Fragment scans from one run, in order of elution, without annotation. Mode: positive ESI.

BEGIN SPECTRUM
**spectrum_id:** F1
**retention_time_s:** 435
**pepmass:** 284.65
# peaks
• 105.067/88
• 105.070/94
• 119.082/100
• 119.085/99
• 131.085/97
• 143.082/86
• 145.097/74
• 145.100/82
• 147.075/68
• 147.079/69
• 157.098/81
• 161.096/73
• 162.126/75
• 173.092/66
• 173.096/68
• 185.091/67
• 187.108/71
• 187.112/96
END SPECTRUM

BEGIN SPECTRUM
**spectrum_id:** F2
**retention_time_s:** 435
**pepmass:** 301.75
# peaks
• 105.069/65
• 107.084/59
• 119.085/73
• 131.081/63
• 131.086/70
• 145.097/66
• 157.096/66
• 157.100/83
• 159.080/62
• 160.110/58
• 161.091/58
• 187.110/68
• 202.120/73
• 213.127/58
• 225.127/55
• 298.106/84
• 298.111/100
• 299.127/56
END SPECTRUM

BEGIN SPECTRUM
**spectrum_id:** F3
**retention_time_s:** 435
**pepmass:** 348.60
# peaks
• 119.084/64
• 145.097/61
• 157.098/68
• 159.080/69
• 163.074/60
• 173.094/61
• 187.110/59
• 189.089/60
• 199.110/72
• 227.107/61
• 253.118/56
• 255.136/57
• 298.109/77
• 329.143/65
• 333.135/69
• 335.150/100
• 345.167/72
• 345.185/61
END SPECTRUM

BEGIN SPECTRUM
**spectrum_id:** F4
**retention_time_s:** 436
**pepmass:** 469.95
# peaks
• 135.080/69
• 173.094/65
• 209.117/100
• 433.176/23
• 435.165/28
• 435.192/23
• 445.164/25
• 445.176/26
• 445.188/27
• 447.166/27
• 447.175/24
• 448.238/24
• 449.187/22
• 459.170/26
• 461.166/28
• 461.181/25
• 463.188/23
• 465.181/23
END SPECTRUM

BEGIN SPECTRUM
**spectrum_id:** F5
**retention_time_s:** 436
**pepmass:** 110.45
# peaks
• 51.022/22
• 55.053/16
• 58.064/100
• 59.072/28
• 62.927/36
• 64.925/9
• 65.037/92
• 67.053/26
• 77.037/66
• 79.052/37
• 81.068/8
• 86.058/12
• 86.061/9
• 91.053/26
• 92.046/11
• 92.051/10
• 105.066/10
• 105.069/14
END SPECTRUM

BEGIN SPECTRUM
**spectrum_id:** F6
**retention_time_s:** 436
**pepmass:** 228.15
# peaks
• 91.054/87
• 93.067/45
• 93.070/39
• 105.069/100
• 115.051/39
• 115.054/42
• 117.067/43
• 119.084/81
• 128.061/53
• 129.067/60
• 131.083/56
• 141.069/41
• 142.074/44
• 143.082/55
• 143.085/65
• 145.099/49
• 157.096/42
• 157.100/42
END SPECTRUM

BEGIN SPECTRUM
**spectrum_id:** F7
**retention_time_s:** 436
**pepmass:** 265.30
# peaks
• 105.069/93
• 119.082/86
• 129.067/60
• 131.083/100
• 135.078/74
• 142.074/62
• 143.083/97
• 143.087/65
• 145.099/79
• 155.083/67
• 155.086/62
• 157.096/68
• 157.101/68
• 159.080/68
• 161.096/59
• 169.100/65
• 171.116/62
• 173.096/63
END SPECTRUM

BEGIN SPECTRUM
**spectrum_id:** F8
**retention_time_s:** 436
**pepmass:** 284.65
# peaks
• 105.066/70
• 107.085/74
• 119.084/68
• 121.063/69
• 123.078/72
• 131.083/100
• 133.100/62
• 135.078/71
• 143.083/56
• 145.097/75
• 145.102/66
• 147.077/58
• 149.093/66
• 157.100/62
• 161.094/79
• 162.126/63
• 173.092/87
• 199.114/56
END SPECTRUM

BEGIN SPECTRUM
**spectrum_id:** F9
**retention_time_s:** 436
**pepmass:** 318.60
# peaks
• 123.080/81
• 131.083/77
• 135.078/85
• 143.085/71
• 145.099/95
• 147.077/73
• 153.068/76
• 157.101/66
• 159.080/73
• 159.115/70
• 161.092/100
• 173.094/78
• 199.112/81
• 211.109/67
• 215.105/85
• 315.117/67
• 315.159/77
• 315.167/69
END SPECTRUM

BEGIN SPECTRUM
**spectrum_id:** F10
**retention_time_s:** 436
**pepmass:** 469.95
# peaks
• 135.080/67
• 173.094/69
• 209.117/100
• 433.185/18
• 435.156/20
• 443.179/22
• 445.182/23
• 447.171/22
• 449.183/22
• 451.185/20
• 457.177/20
• 459.164/22
• 461.187/22
• 463.194/19
• 465.181/18
END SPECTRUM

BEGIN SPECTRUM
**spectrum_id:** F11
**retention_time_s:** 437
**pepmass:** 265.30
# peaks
• 105.067/100
• 119.084/86
• 121.063/64
• 129.066/69
• 131.083/88
• 142.076/59
• 143.085/86
• 145.099/65
• 147.079/62
• 155.083/67
• 157.096/71
• 157.100/80
• 159.078/81
• 169.097/62
• 173.092/73
• 185.091/56
• 187.108/60
• 199.112/74
END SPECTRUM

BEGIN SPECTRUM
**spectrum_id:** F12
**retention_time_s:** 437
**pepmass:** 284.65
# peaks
• 105.066/74
• 119.084/62
• 121.063/50
• 131.083/60
• 133.098/52
• 143.080/51
• 143.083/73
• 145.099/63
• 145.104/60
• 155.083/59
• 157.096/51
• 157.100/58
• 159.078/55
• 161.092/55
• 171.116/51
• 173.094/100
• 185.095/51
• 199.112/54
END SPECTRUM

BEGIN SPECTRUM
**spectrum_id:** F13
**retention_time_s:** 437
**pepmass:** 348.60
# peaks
• 119.085/100
• 157.096/74
• 157.100/75
• 161.096/69
• 173.092/67
• 173.098/87
• 211.107/63
• 211.111/68
• 331.150/68
• 331.160/69
• 335.144/70
• 335.150/98
• 335.155/73
• 337.144/64
• 337.167/67
• 345.138/83
• 345.167/87
• 345.172/63
END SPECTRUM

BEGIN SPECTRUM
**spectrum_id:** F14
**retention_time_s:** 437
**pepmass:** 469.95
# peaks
• 135.078/74
• 173.094/78
• 209.115/100
• 433.182/52
• 435.165/49
• 437.179/41
• 443.167/45
• 445.164/53
• 445.185/50
• 447.198/51
• 449.186/48
• 449.213/41
• 451.188/41
• 457.189/44
• 459.167/54
• 459.197/50
• 461.169/54
• 463.197/43
END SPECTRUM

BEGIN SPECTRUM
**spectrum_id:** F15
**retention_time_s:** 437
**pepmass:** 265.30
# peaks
• 105.067/100
• 119.082/71
• 119.085/68
• 129.069/60
• 131.085/61
• 135.080/53
• 143.083/77
• 145.099/74
• 157.098/95
• 159.076/54
• 159.080/64
• 159.115/55
• 161.096/66
• 169.100/54
• 173.092/62
• 173.096/80
• 185.093/52
• 215.105/60
END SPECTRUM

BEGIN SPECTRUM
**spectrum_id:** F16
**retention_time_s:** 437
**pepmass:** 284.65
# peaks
• 105.069/84
• 107.084/87
• 119.082/78
• 119.085/100
• 121.063/79
• 131.083/87
• 135.078/70
• 143.085/97
• 145.100/83
• 157.096/76
• 157.100/84
• 159.076/71
• 159.080/74
• 161.094/81
• 171.118/88
• 185.091/75
• 199.110/72
• 213.127/72
END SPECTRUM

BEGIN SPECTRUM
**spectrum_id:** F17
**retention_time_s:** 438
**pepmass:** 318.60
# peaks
• 105.070/74
• 119.082/70
• 133.100/63
• 135.078/65
• 143.085/65
• 147.081/62
• 154.119/100
• 154.124/70
• 159.080/66
• 169.099/76
• 187.108/65
• 235.081/81
• 235.085/85
• 235.088/85
• 253.093/76
• 253.100/78
• 253.106/67
• 315.157/69
END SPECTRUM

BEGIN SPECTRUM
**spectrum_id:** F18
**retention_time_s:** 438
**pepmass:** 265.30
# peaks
• 91.053/55
• 105.067/79
• 107.083/54
• 119.084/86
• 129.066/69
• 129.069/64
• 131.083/79
• 143.082/96
• 145.097/72
• 145.100/69
• 155.083/59
• 157.100/100
• 159.078/63
• 159.114/58
• 169.102/55
• 171.116/55
• 173.094/69
• 213.127/53
END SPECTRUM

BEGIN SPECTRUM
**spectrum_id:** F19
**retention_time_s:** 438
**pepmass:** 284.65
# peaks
• 91.054/80
• 105.067/94
• 109.063/72
• 119.082/75
• 121.062/62
• 121.065/60
• 123.078/60
• 131.081/89
• 143.083/100
• 145.097/74
• 145.100/100
• 159.115/87
• 161.094/76
• 169.099/76
• 171.114/61
• 173.092/92
• 187.110/65
• 231.101/60
END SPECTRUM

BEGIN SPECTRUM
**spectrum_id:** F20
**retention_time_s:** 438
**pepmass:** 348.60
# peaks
• 109.061/70
• 119.084/78
• 123.078/68
• 159.076/86
• 173.090/80
• 173.094/78
• 199.112/70
• 213.088/69
• 329.137/68
• 331.155/77
• 333.133/95
• 333.171/100
• 335.142/72
• 335.147/82
• 337.137/66
• 345.159/67
• 345.164/76
• 345.169/84
END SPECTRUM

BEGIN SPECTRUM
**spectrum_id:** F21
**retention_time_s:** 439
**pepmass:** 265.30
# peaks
• 105.069/98
• 119.082/76
• 119.085/93
• 129.067/86
• 129.070/75
• 131.084/86
• 133.100/68
• 135.080/82
• 143.082/69
• 143.085/95
• 145.097/88
• 147.079/68
• 155.083/100
• 157.100/94
• 159.080/67
• 161.092/72
• 169.100/70
• 173.096/84
END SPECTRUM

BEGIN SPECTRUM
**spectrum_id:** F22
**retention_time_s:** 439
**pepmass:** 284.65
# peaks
• 105.067/82
• 107.084/69
• 109.063/81
• 119.082/87
• 119.085/66
• 131.084/89
• 143.080/82
• 145.097/91
• 145.100/81
• 157.100/100
• 159.080/74
• 161.096/69
• 173.092/84
• 173.100/76
• 183.114/66
• 185.095/67
• 199.110/81
• 225.126/76
END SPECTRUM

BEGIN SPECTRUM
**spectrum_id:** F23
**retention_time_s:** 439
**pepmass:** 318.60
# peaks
• 105.069/36
• 119.080/41
• 119.083/50
• 133.100/37
• 135.078/38
• 145.097/38
• 154.121/100
• 154.126/38
• 157.098/40
• 161.094/45
• 171.149/36
• 187.114/36
• 195.115/46
• 197.092/50
• 211.111/41
• 315.117/38
• 315.157/39
• 315.164/40
END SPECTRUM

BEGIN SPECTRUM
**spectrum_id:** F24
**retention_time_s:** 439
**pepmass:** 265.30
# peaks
• 91.051/59
• 105.067/100
• 105.070/79
• 119.083/75
• 128.063/58
• 131.081/57
• 131.086/61
• 135.080/65
• 142.076/55
• 143.080/58
• 143.083/95
• 143.087/65
• 145.097/58
• 145.100/74
• 157.096/70
• 157.100/71
• 169.099/57
• 173.094/75
END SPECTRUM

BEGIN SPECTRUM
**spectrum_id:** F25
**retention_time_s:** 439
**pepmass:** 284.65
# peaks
• 105.066/98
• 105.070/97
• 107.083/76
• 119.080/79
• 119.083/75
• 131.083/72
• 133.096/71
• 135.076/75
• 143.083/93
• 145.099/100
• 149.095/86
• 157.098/88
• 171.116/83
• 173.094/88
• 173.098/73
• 185.093/72
• 189.089/71
• 201.087/81
END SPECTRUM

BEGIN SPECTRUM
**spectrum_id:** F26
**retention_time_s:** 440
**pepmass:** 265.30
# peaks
• 105.069/92
• 119.084/97
• 129.067/61
• 129.070/58
• 131.083/62
• 135.081/69
• 142.074/62
• 143.082/81
• 143.085/89
• 155.084/66
• 157.100/100
• 159.080/60
• 161.092/59
• 171.113/61
• 171.116/60
• 173.096/67
• 199.110/76
• 213.127/64
END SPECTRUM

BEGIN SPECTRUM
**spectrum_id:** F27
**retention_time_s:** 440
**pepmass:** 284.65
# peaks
• 105.066/79
• 119.082/98
• 119.085/97
• 131.081/81
• 131.085/77
• 133.100/80
• 135.081/69
• 143.085/100
• 143.088/71
• 145.099/100
• 147.077/73
• 155.083/70
• 157.100/82
• 159.080/71
• 161.094/99
• 173.092/99
• 173.096/81
• 199.108/89
END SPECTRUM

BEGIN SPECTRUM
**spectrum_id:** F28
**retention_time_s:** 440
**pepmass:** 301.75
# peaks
• 105.067/62
• 105.070/64
• 119.085/72
• 121.062/78
• 131.085/100
• 135.076/77
• 143.083/78
• 145.099/61
• 147.075/59
• 157.101/61
• 159.080/69
• 159.114/58
• 161.094/68
• 169.100/60
• 173.094/73
• 183.114/67
• 187.110/58
• 197.094/69
END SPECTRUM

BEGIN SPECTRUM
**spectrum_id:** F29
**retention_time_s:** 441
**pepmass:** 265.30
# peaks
• 91.052/59
• 105.067/100
• 107.084/65
• 119.084/79
• 129.067/69
• 131.083/68
• 133.098/59
• 135.078/59
• 142.076/68
• 143.083/93
• 157.098/81
• 159.078/70
• 159.112/62
• 171.079/61
• 171.113/66
• 171.116/68
• 173.092/60
• 173.096/63
END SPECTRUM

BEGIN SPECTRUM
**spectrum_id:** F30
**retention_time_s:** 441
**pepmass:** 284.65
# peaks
• 105.069/80
• 107.083/66
• 107.085/57
• 109.061/62
• 119.082/71
• 119.087/78
• 123.078/59
• 131.086/77
• 135.080/69
• 143.082/85
• 145.099/100
• 157.100/83
• 157.103/58
• 161.092/86
• 161.096/70
• 171.114/63
• 173.094/71
• 189.095/59
END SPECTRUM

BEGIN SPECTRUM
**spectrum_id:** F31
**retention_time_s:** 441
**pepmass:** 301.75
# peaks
• 105.070/84
• 109.066/67
• 119.082/100
• 121.062/79
• 121.065/72
• 123.080/76
• 131.085/84
• 135.078/75
• 145.100/72
• 147.075/67
• 147.080/82
• 157.096/92
• 161.094/76
• 171.113/70
• 173.090/67
• 173.096/80
• 187.108/77
• 187.112/70
END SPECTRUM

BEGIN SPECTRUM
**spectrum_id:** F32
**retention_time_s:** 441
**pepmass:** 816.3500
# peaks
• 645.197/68
• 645.226/79
• 645.243/70
• 645.254/100
• 647.242/64
• 647.249/75
• 647.263/75
• 649.247/62
• 649.304/65
• 651.262/61
• 655.206/67
• 659.200/60
• 663.240/71
• 663.268/69
• 675.238/60
• 675.253/65
• 685.245/63
• 705.310/72
END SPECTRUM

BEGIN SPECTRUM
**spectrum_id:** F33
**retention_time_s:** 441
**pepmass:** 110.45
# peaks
• 51.022/32
• 55.052/17
• 57.032/9
• 58.064/100
• 59.072/29
• 62.926/27
• 62.929/33
• 64.924/8
• 64.926/9
• 65.037/38
• 67.053/14
• 77.037/80
• 79.053/34
• 81.069/8
• 91.052/28
• 103.055/9
• 105.068/14
• 105.071/9
END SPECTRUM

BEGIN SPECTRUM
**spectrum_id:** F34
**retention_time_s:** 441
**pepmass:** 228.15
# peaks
• 91.052/78
• 93.069/59
• 105.068/100
• 115.052/45
• 117.068/51
• 119.083/92
• 128.060/65
• 129.067/65
• 131.081/60
• 131.084/68
• 133.100/55
• 141.069/43
• 142.074/55
• 143.082/60
• 143.085/69
• 145.099/66
• 157.096/43
• 157.099/53
END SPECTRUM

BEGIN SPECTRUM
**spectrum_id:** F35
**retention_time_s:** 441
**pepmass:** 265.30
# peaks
• 105.068/100
• 119.083/95
• 129.069/65
• 129.072/60
• 131.083/63
• 143.082/79
• 143.085/71
• 145.099/74
• 157.099/61
• 157.103/63
• 159.080/65
• 169.097/61
• 171.112/64
• 171.116/63
• 173.094/70
• 173.098/68
• 197.092/60
• 199.112/59
END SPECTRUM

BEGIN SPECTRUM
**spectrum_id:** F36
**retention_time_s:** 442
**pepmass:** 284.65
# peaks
• 105.066/67
• 105.068/73
• 119.083/70
• 119.087/82
• 121.063/100
• 131.083/74
• 131.086/61
• 135.080/61
• 143.082/69
• 145.099/70
• 147.077/58
• 147.080/66
• 157.098/66
• 159.078/70
• 159.114/65
• 161.096/62
• 173.090/62
• 173.094/65
END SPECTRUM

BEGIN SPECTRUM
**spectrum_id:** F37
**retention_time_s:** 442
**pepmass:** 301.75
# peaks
• 105.067/62
• 109.063/59
• 119.082/84
• 121.062/100
• 121.065/85
• 131.084/67
• 133.098/56
• 143.080/70
• 143.083/58
• 145.100/62
• 155.084/68
• 157.096/61
• 157.099/66
• 159.076/59
• 169.095/63
• 187.110/67
• 199.112/57
• 223.109/59
END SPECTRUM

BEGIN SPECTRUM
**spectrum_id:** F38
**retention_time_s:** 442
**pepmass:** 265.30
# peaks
• 105.067/86
• 105.070/80
• 119.082/100
• 131.083/83
• 133.098/72
• 143.082/99
• 143.085/94
• 145.099/82
• 145.102/72
• 157.098/89
• 157.103/98
• 159.076/77
• 159.117/71
• 161.096/80
• 169.100/75
• 171.116/68
• 173.094/71
• 185.093/72
END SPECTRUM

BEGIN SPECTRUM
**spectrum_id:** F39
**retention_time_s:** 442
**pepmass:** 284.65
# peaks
• 67.054/44
• 105.067/72
• 105.070/50
• 119.083/65
• 121.063/100
• 133.101/46
• 135.078/62
• 143.082/45
• 143.085/51
• 145.099/52
• 145.102/46
• 157.098/75
• 157.101/55
• 159.078/45
• 161.096/53
• 173.094/53
• 185.093/44
• 187.110/46
END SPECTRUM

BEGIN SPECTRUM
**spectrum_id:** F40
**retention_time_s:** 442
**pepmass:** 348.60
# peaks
• 119.083/77
• 121.063/79
• 123.079/84
• 135.080/100
• 143.083/76
• 147.079/81
• 173.092/97
• 187.110/94
• 329.168/77
• 329.178/83
• 333.130/77
• 333.143/84
• 333.161/78
• 335.119/77
• 335.129/83
• 335.137/78
• 335.149/81
• 335.155/83
END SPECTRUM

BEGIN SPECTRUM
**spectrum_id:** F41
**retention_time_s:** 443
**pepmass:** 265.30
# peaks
• 105.068/85
• 109.063/73
• 119.083/76
• 129.067/66
• 131.084/92
• 143.082/79
• 145.097/80
• 145.100/67
• 157.101/90
• 159.076/70
• 159.080/75
• 159.115/66
• 169.097/100
• 169.100/63
• 171.114/63
• 173.094/74
• 173.098/79
• 187.112/79
END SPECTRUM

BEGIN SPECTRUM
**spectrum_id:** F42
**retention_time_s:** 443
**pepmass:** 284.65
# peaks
• 105.068/59
• 107.082/48
• 119.083/70
• 121.065/100
• 123.078/47
• 131.084/52
• 135.080/59
• 143.082/47
• 145.099/57
• 149.095/49
• 157.100/58
• 159.080/55
• 159.115/47
• 161.094/59
• 173.094/46
• 185.097/46
• 187.108/55
• 187.112/48
END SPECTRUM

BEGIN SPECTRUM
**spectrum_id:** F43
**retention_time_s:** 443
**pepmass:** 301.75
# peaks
• 105.068/44
• 107.084/47
• 119.085/46
• 121.063/100
• 131.083/40
• 135.078/45
• 145.097/44
• 145.102/42
• 147.079/45
• 157.098/41
• 157.101/42
• 161.094/39
• 173.092/44
• 175.107/41
• 183.112/36
• 187.108/40
• 199.108/39
• 199.114/46
END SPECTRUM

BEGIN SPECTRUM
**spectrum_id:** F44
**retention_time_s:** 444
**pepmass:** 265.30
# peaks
• 105.067/76
• 105.070/77
• 119.082/100
• 131.081/68
• 131.084/85
• 143.082/95
• 143.085/75
• 145.097/86
• 145.102/74
• 155.084/74
• 157.100/86
• 159.076/66
• 159.080/65
• 159.114/66
• 169.098/64
• 171.112/64
• 185.093/85
• 187.110/72
END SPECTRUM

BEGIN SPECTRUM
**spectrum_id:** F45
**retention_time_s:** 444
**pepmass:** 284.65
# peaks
• 105.068/100
• 107.084/66
• 119.083/77
• 121.060/96
• 133.098/64
• 143.083/77
• 145.099/90
• 147.080/68
• 149.095/84
• 157.096/79
• 159.076/81
• 159.114/66
• 161.092/63
• 161.096/61
• 171.111/62
• 171.114/78
• 185.091/63
• 229.123/69
END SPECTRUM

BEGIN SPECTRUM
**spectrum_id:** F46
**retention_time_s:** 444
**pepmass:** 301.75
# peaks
• 105.068/71
• 119.083/79
• 121.060/81
• 121.065/100
• 131.081/62
• 135.078/61
• 143.083/69
• 145.100/66
• 155.084/79
• 157.096/70
• 157.103/70
• 161.096/60
• 171.116/60
• 173.092/61
• 187.110/68
• 199.108/63
• 209.094/64
• 294.243/80
END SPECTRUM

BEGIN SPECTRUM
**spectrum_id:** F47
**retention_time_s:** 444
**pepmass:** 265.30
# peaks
• 91.054/65
• 105.069/94
• 109.064/62
• 117.067/61
• 119.082/83
• 129.067/65
• 131.085/97
• 143.085/80
• 145.100/100
• 155.084/63
• 157.100/82
• 159.078/56
• 159.114/66
• 169.100/70
• 171.116/58
• 173.092/57
• 183.116/58
• 199.114/60
END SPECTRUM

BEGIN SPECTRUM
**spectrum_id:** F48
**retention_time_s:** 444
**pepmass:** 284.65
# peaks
• 105.066/61
• 105.069/66
• 119.082/65
• 119.085/80
• 129.067/60
• 133.098/58
• 135.080/57
• 143.082/60
• 143.085/60
• 145.099/87
• 147.077/61
• 157.100/100
• 161.094/63
• 169.099/58
• 171.114/71
• 173.096/63
• 215.103/63
• 223.109/59
END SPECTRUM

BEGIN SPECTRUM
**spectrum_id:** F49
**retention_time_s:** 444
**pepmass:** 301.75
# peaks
• 105.066/62
• 119.084/80
• 123.078/69
• 131.083/78
• 135.078/100
• 143.085/75
• 145.097/62
• 145.100/88
• 147.080/60
• 149.095/73
• 157.101/71
• 159.112/68
• 161.094/71
• 173.096/75
• 183.112/63
• 185.095/61
• 189.091/58
• 211.109/69
END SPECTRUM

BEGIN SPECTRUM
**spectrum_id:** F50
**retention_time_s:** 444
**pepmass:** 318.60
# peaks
• 105.067/46
• 109.063/37
• 119.080/35
• 119.084/35
• 131.083/47
• 145.100/42
• 145.104/37
• 154.121/100
• 157.098/45
• 161.092/36
• 171.146/47
• 171.149/41
• 173.094/37
• 185.095/36
• 211.109/35
• 255.141/37
• 313.144/36
• 315.157/37
END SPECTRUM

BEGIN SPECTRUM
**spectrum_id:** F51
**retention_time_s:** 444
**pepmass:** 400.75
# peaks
• 179.119/77
• 205.135/100
• 373.162/71
• 375.174/77
• 377.165/70
• 385.154/53
• 387.137/54
• 387.176/70
• 389.153/77
• 391.136/62
• 391.161/71
• 391.172/89
• 392.250/74
END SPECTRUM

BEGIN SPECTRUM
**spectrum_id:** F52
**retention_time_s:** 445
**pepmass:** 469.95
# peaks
• 433.156/78
• 433.191/77
• 435.174/91
• 443.179/76
• 445.170/83
• 445.185/93
• 447.162/100
• 447.180/90
• 447.198/85
• 449.177/93
• 449.198/85
• 457.177/85
• 459.166/77
• 459.194/89
• 461.181/92
• 461.202/85
• 463.167/78
• 463.197/87
END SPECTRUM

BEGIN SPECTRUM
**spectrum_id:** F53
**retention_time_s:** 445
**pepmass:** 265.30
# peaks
• 105.069/100
• 119.082/90
• 129.067/52
• 131.085/71
• 133.101/56
• 135.080/53
• 141.069/62
• 143.082/76
• 143.085/70
• 145.099/68
• 155.081/54
• 155.084/61
• 157.100/79
• 159.076/59
• 159.080/61
• 159.115/59
• 185.095/63
• 199.110/63
END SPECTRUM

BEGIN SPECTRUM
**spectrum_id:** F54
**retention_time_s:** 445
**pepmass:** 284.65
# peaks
• 105.067/69
• 105.070/80
• 107.083/55
• 119.080/72
• 119.084/100
• 131.083/68
• 133.100/60
• 143.085/63
• 145.100/73
• 147.077/74
• 157.098/75
• 157.101/67
• 161.092/60
• 173.090/76
• 173.096/68
• 183.116/64
• 189.091/56
• 201.125/55
END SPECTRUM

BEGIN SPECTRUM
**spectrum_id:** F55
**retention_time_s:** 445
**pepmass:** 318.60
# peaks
• 105.070/50
• 109.063/50
• 119.082/70
• 131.085/44
• 135.078/51
• 143.083/43
• 154.121/100
• 157.096/59
• 159.076/47
• 171.116/43
• 171.142/43
• 171.147/64
• 171.151/57
• 175.109/47
• 199.112/46
• 213.088/42
• 315.152/44
• 315.157/70
END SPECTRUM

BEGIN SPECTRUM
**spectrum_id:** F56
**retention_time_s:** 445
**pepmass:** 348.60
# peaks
• 133.098/67
• 135.076/86
• 147.079/66
• 149.095/68
• 155.084/65
• 157.098/74
• 157.101/65
• 159.078/66
• 177.090/66
• 187.110/72
• 331.152/69
• 331.163/72
• 333.158/74
• 335.147/100
• 337.152/66
• 342.262/74
• 343.156/74
• 345.166/70
END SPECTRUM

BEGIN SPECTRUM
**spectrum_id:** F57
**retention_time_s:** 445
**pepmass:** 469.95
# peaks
• 433.179/76
• 435.156/74
• 441.174/69
• 443.176/69
• 445.152/72
• 445.188/100
• 447.171/89
• 449.171/91
• 451.191/66
• 457.174/70
• 459.160/82
• 459.191/98
• 461.163/82
• 461.181/79
• 463.185/90
• 465.181/65
END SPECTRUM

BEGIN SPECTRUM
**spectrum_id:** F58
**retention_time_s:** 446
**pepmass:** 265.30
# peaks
• 105.067/96
• 105.071/67
• 107.083/62
• 109.063/60
• 119.082/90
• 119.085/100
• 131.083/80
• 135.078/63
• 143.083/88
• 145.100/84
• 155.086/63
• 157.100/98
• 157.103/66
• 159.115/61
• 169.100/61
• 173.092/79
• 173.096/78
• 197.094/64
END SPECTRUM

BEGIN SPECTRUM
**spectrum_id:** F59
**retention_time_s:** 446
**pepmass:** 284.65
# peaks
• 98.057/70
• 105.067/94
• 119.082/100
• 119.085/93
• 121.063/87
• 129.067/85
• 131.085/86
• 133.098/79
• 135.076/68
• 135.081/74
• 136.073/70
• 143.082/71
• 145.099/100
• 157.100/94
• 159.114/81
• 161.096/78
• 208.028/84
• 208.032/69
END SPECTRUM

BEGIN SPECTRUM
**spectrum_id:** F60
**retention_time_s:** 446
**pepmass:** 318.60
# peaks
• 109.061/50
• 119.082/46
• 119.087/46
• 121.062/45
• 145.099/53
• 154.121/100
• 157.100/46
• 159.078/51
• 159.115/48
• 161.094/46
• 169.100/47
• 171.118/46
• 171.147/64
• 173.096/55
• 181.099/45
• 187.110/48
• 211.107/46
• 313.146/46
END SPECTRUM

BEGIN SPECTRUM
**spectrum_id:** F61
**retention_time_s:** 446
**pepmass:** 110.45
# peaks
• 51.022/22
• 53.037/10
• 55.053/15
• 55.056/10
• 57.031/7
• 58.064/100
• 59.072/30
• 62.927/32
• 64.925/8
• 65.037/27
• 67.052/14
• 77.037/79
• 78.042/6
• 79.053/30
• 91.053/24
• 103.054/7
• 105.067/12
• 105.071/7
END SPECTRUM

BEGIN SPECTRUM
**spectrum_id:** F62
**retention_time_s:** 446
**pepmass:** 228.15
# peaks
• 81.066/67
• 91.054/85
• 93.069/64
• 96.073/48
• 105.067/100
• 107.085/46
• 108.074/96
• 115.053/47
• 117.068/53
• 119.084/87
• 128.058/55
• 128.061/55
• 129.067/70
• 131.081/55
• 131.085/58
• 142.074/56
• 143.083/70
• 145.100/60
END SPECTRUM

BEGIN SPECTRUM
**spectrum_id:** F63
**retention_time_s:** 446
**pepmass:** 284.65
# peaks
• 105.067/98
• 107.084/76
• 109.063/73
• 119.085/100
• 123.076/79
• 129.069/75
• 131.083/79
• 143.085/83
• 145.097/78
• 145.104/74
• 152.106/99
• 157.098/93
• 159.080/99
• 169.099/81
• 171.113/82
• 173.092/83
• 175.111/76
• 187.106/76
END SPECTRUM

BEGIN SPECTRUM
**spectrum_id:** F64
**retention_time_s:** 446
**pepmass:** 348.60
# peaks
• 119.084/91
• 135.080/83
• 162.126/78
• 163.074/73
• 173.096/76
• 189.089/78
• 211.109/79
• 331.142/74
• 331.196/78
• 331.201/87
• 331.206/88
• 335.147/73
• 337.152/81
• 337.157/79
• 337.170/100
• 343.151/80
• 345.151/77
• 345.169/77
END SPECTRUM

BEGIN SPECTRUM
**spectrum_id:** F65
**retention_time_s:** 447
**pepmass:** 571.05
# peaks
• 513.209/84
• 515.183/100
• 517.205/82
• 519.212/65
• 521.187/64
• 527.207/81
• 529.204/83
• 531.218/90
• 531.253/67
• 533.203/73
• 535.198/65
• 543.201/86
• 545.195/66
• 545.215/86
• 559.195/68
• 559.232/70
• 561.219/69
• 569.235/65
END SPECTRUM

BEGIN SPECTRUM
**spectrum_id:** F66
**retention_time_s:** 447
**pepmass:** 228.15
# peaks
• 79.052/43
• 91.052/86
• 93.070/40
• 105.068/100
• 107.084/40
• 108.073/44
• 117.068/54
• 119.085/83
• 128.060/62
• 129.067/55
• 131.083/62
• 133.098/44
• 141.069/44
• 142.077/44
• 143.082/53
• 143.085/56
• 145.099/56
• 157.099/45
END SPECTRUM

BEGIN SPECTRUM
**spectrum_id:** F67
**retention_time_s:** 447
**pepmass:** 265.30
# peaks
• 105.068/83
• 119.087/63
• 129.070/63
• 131.084/79
• 133.100/71
• 143.082/76
• 145.102/79
• 157.099/100
• 159.078/72
• 159.115/58
• 169.098/70
• 169.102/58
• 171.120/57
• 173.092/72
• 173.096/76
• 183.116/59
• 187.108/66
• 211.111/55
END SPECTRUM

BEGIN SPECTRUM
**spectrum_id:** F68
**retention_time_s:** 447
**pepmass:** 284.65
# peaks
• 91.052/70
• 105.067/100
• 105.071/72
• 107.082/74
• 119.082/84
• 119.085/96
• 131.083/80
• 143.087/82
• 145.100/92
• 157.098/86
• 161.092/74
• 161.096/77
• 171.116/75
• 173.092/73
• 173.096/76
• 187.112/80
• 199.108/68
• 225.126/78
END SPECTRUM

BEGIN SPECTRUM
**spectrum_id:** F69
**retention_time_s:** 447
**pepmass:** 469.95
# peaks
• 435.162/57
• 435.194/56
• 443.173/65
• 445.161/73
• 445.187/77
• 447.168/75
• 447.183/67
• 449.180/64
• 449.216/56
• 451.191/58
• 455.186/65
• 457.186/60
• 459.169/74
• 459.196/65
• 461.175/100
• 463.200/69
END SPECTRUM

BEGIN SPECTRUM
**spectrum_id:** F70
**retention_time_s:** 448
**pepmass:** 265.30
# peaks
• 105.068/100
• 119.080/61
• 119.083/90
• 128.060/53
• 129.069/53
• 131.081/75
• 133.101/58
• 142.076/63
• 143.082/77
• 143.085/78
• 145.099/71
• 157.099/84
• 159.078/73
• 167.084/52
• 169.098/73
• 173.096/65
• 185.095/55
• 199.111/57
END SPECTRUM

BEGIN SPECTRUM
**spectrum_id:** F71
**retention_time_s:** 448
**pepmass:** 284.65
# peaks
• 105.067/86
• 119.082/100
• 131.086/78
• 133.098/79
• 135.078/100
• 143.083/71
• 145.095/81
• 145.099/99
• 147.079/81
• 152.104/88
• 157.098/91
• 157.101/89
• 159.078/94
• 159.113/74
• 171.114/74
• 173.094/87
• 187.110/79
• 281.183/81
END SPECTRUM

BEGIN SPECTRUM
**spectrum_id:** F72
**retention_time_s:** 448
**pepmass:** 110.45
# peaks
• 50.013/7
• 51.022/22
• 53.038/10
• 55.053/16
• 58.064/100
• 59.072/32
• 62.928/34
• 64.925/8
• 65.037/24
• 67.053/17
• 77.038/82
• 78.044/7
• 79.053/38
• 81.068/6
• 91.052/31
• 93.046/6
• 105.068/15
• 106.064/8
END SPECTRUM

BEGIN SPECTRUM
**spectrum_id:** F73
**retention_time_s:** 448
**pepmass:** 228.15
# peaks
• 79.052/47
• 91.054/99
• 93.069/55
• 105.067/100
• 105.070/99
• 107.084/50
• 117.068/48
• 119.083/88
• 121.063/50
• 128.060/47
• 129.069/57
• 131.083/65
• 133.100/57
• 142.076/57
• 143.085/58
• 145.097/44
• 145.100/48
• 157.098/56
END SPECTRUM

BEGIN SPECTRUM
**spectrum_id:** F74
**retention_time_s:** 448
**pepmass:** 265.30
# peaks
• 105.068/100
• 107.084/62
• 119.082/61
• 119.085/76
• 129.067/70
• 131.083/76
• 133.098/55
• 143.082/80
• 145.099/81
• 156.093/58
• 157.098/67
• 157.101/60
• 159.076/57
• 169.098/59
• 171.118/54
• 173.094/53
• 175.111/65
• 187.112/54
END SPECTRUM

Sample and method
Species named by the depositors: Water
Study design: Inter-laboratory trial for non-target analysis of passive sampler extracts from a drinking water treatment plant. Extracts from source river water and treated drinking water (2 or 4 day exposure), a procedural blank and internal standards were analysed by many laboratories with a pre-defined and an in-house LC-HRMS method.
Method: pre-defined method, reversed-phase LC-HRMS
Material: drinking water passive sampler extract
